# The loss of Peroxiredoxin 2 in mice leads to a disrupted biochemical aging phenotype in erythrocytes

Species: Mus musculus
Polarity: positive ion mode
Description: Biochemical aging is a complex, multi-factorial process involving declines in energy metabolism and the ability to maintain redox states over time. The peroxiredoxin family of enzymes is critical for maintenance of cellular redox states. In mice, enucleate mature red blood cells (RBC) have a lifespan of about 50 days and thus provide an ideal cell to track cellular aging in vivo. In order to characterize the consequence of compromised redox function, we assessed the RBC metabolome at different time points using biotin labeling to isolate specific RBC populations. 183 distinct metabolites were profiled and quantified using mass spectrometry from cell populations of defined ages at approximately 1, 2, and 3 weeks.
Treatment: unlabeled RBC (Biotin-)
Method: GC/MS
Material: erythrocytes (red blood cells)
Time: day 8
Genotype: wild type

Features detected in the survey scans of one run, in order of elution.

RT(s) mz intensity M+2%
182 203.4 2.7e5 -
182 215.2 1.6e5 -
182 200.7 7.8e4 -
183 204.2 1.0e5 -
183 145.5 2.9e5 -
183 256.6 2.2e5 -
184 143.5 1.0e5 -
184 122.6 6.5e4 -
184 209.2 1.4e5 -
185 98.5 1.3e5 -
185 150.3 1.2e5 -
185 80.5 7.9e4 -
185 240.4 7.7e4 -
186 118.1 7.3e4 -
186 166.1 2.9e5 -
186 183.9 7.0e4 -
186 159.1 2.0e5 -
186 128.2 1.8e5 -
186 160.3 7.7e4 -
186 158.1 6.6e4 -
186 126.9 6.6e4 -
186 143.0 1.8e5 -
186 142.2 1.5e5 -
186 205.3 7.6e4 -
187 81.1 1.0e5 -
187 152.9 9.7e4 -
188 243.5 1.1e5 -
188 244.1 2.8e5 -
188 99.4 1.3e5 -
188 244.9 8.9e4 -
188 282.1 8.7e4 -
188 83.5 8.0e4 -
189 265.0 6.4e4 -
189 113.9 1.1e5 -
189 65.5 1.3e5 -
189 80.8 9.1e4 -
189 241.2 8.2e4 -
189 283.1 7.2e4 -
190 89.2 7.7e4 -
190 179.3 7.0e4 -
